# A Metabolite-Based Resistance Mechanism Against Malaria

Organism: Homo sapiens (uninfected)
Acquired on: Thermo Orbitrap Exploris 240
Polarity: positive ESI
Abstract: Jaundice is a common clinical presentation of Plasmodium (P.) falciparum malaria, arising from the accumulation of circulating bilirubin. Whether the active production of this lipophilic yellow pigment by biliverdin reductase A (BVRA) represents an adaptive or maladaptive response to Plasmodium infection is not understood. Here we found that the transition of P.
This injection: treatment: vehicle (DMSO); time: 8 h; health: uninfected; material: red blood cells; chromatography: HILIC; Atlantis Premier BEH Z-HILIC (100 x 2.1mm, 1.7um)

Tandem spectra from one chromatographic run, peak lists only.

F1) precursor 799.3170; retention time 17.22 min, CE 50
469.130 (100%)

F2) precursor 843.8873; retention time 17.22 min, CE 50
400.153 (72%) / 565.952 (86%) / 572.915 (90%) / 637.343 (85%)
654.360 (100%)

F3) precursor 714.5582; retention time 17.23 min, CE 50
425.427 (100%) / 451.416 (92%)

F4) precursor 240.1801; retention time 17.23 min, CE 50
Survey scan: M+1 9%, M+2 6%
59.157 (65%) / 65.060 (64%) / 65.727 (67%) / 93.524 (68%)
135.681 (81%) / 138.318 (70%) / 228.419 (100%)

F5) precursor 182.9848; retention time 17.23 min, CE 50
50.566 (99%) / 66.840 (86%) / 84.518 (88%) / 96.997 (92%)
113.965 (100%) / 176.555 (97%)

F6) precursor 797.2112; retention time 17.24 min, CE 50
420.724 (70%) / 442.226 (100%)

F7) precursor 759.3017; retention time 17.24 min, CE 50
504.913 (91%) / 565.515 (100%)

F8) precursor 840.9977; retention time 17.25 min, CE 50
538.213 (68%) / 638.346 (64%) / 654.360 (75%) / 767.435 (100%)
834.663 (72%) / 838.497 (89%)

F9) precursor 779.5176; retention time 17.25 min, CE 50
418.702 (66%) / 442.077 (71%) / 453.839 (85%) / 471.553 (64%)
500.420 (73%) / 516.731 (68%) / 542.350 (91%) / 585.490 (100%)
590.877 (71%) / 616.431 (67%) / 644.527 (79%) / 669.925 (78%)

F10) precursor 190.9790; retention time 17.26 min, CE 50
62.851 (36%) / 71.530 (37%) / 105.963 (100%) / 115.185 (39%)

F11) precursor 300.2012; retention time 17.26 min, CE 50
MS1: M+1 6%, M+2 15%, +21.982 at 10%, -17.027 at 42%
72.055 (75%) / 84.948 (81%) / 89.060 (83%) / 115.019 (82%)
130.907 (69%) / 297.019 (100%)

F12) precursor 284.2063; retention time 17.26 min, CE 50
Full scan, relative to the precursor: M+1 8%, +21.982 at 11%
109.112 (100%) / 192.976 (83%) / 257.399 (92%)

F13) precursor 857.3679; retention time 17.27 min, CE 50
427.900 (67%) / 446.121 (60%) / 515.088 (60%) / 571.063 (58%)
725.923 (100%) / 833.452 (78%)

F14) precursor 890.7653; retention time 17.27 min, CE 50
654.361 (100%) / 767.448 (73%) / 882.260 (73%)

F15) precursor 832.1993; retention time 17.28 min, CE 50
405.315 (100%) / 507.086 (95%)

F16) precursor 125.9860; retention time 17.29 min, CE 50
80.025 (43%) / 80.049 (39%) / 108.045 (100%)

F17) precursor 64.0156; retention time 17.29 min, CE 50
40.348 (90%) / 51.637 (100%) / 55.019 (99%)

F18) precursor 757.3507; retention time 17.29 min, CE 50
435.412 (100%) / 520.930 (85%)

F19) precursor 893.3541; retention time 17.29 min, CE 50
439.832 (86%) / 468.828 (100%)

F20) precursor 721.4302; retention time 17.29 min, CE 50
84.080 (92%) / 86.096 (72%) / 110.071 (100%) / 120.081 (68%)
454.405 (51%)

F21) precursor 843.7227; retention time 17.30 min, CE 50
650.026 (66%) / 767.448 (100%) / 840.500 (92%)

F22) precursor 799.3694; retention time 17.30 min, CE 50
472.527 (88%) / 532.026 (98%) / 623.098 (100%)

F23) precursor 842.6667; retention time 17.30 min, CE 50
110.071 (100%) / 120.081 (22%) / 129.102 (25%) / 635.008 (9%)

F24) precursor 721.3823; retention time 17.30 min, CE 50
84.081 (46%) / 86.096 (52%) / 110.072 (100%) / 120.081 (48%)
215.886 (42%) / 372.291 (41%)

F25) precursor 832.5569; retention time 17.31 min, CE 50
87.093 (30%) / 110.072 (97%) / 120.081 (100%) / 129.103 (68%)
157.001 (26%) / 175.117 (27%) / 261.074 (33%) / 275.066 (27%)
293.306 (26%) / 346.382 (28%)

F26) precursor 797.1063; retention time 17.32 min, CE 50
400.451 (73%) / 400.520 (86%) / 426.681 (75%) / 438.339 (80%)
453.186 (100%) / 460.754 (81%) / 463.907 (88%) / 469.940 (84%)
561.488 (81%) / 565.328 (82%) / 618.624 (83%) / 767.482 (97%)

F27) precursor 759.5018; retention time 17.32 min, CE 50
569.501 (76%) / 654.365 (100%)

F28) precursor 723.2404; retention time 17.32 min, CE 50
84.081 (69%) / 86.096 (51%) / 110.071 (100%) / 120.081 (45%)
129.103 (31%) / 322.936 (25%) / 553.131 (28%) / 629.076 (27%)

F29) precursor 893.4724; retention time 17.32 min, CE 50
413.617 (88%) / 620.508 (100%)

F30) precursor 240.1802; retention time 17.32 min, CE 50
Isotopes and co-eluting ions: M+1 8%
53.286 (84%) / 94.416 (95%) / 103.636 (93%) / 220.309 (100%)
228.412 (89%)

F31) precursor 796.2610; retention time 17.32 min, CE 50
84.081 (87%) / 86.096 (51%) / 110.071 (100%) / 181.236 (40%)
391.757 (39%) / 453.903 (42%) / 690.607 (43%)

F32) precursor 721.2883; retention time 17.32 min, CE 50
86.096 (73%) / 110.071 (100%) / 138.101 (58%) / 258.317 (54%)
302.014 (54%) / 417.893 (53%)

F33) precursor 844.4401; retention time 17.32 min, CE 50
841.069 (100%)

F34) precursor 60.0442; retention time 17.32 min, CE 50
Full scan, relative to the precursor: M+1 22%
42.034 (1%) / 43.018 (35%) / 60.044 (100%)

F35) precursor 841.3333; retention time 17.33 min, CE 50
554.607 (53%) / 654.368 (100%) / 767.447 (72%)

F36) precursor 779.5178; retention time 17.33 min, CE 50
414.620 (69%) / 451.307 (96%) / 455.742 (82%) / 474.506 (70%)
480.578 (74%) / 501.301 (82%) / 516.140 (78%) / 516.265 (83%)
538.144 (60%) / 595.278 (83%) / 612.176 (69%) / 614.129 (75%)
656.674 (75%) / 720.846 (76%) / 721.504 (100%) / 762.823 (80%)

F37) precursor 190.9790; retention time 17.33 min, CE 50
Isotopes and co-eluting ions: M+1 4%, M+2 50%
63.043 (52%) / 105.963 (100%) / 134.144 (41%) / 147.864 (46%)

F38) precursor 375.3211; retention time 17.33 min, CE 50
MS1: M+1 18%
65.460 (100%) / 65.988 (90%) / 66.129 (90%) / 84.129 (86%)
89.415 (97%) / 141.338 (90%) / 239.108 (92%)

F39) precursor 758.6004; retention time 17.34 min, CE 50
84.081 (53%) / 86.097 (36%) / 110.071 (100%) / 120.081 (40%)
199.860 (42%) / 246.244 (35%)

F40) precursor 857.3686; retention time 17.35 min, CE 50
580.361 (100%) / 702.452 (93%)

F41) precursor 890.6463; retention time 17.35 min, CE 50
654.358 (100%) / 662.359 (85%)

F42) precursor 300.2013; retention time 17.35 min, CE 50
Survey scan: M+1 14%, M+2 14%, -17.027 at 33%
62.983 (72%) / 114.095 (63%) / 120.283 (65%) / 139.493 (67%)
184.381 (67%) / 228.422 (100%) / 248.142 (62%)

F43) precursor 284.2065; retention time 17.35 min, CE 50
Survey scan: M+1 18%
59.652 (86%) / 60.973 (84%) / 61.721 (100%) / 64.978 (72%)
173.380 (82%) / 187.017 (91%) / 216.513 (96%)

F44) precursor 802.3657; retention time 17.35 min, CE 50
651.957 (100%)

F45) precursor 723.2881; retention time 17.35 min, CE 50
84.080 (65%) / 86.096 (65%) / 97.063 (29%) / 110.072 (100%)
129.103 (34%) / 232.809 (32%) / 523.288 (32%)

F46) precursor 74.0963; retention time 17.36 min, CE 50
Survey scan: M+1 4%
46.065 (10%) / 74.096 (100%)

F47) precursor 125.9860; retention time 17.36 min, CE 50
60.426 (65%) / 84.960 (100%) / 108.044 (94%) / 122.230 (66%)

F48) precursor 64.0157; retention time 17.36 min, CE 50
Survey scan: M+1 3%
50.993 (100%) / 54.654 (90%)

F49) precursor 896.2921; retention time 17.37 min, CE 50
403.059 (93%) / 575.808 (100%) / 706.889 (91%)

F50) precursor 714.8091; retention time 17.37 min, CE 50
481.331 (100%) / 591.102 (91%)

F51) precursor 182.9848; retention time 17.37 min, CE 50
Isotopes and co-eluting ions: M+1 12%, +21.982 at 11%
53.153 (88%) / 78.676 (100%) / 97.969 (99%)
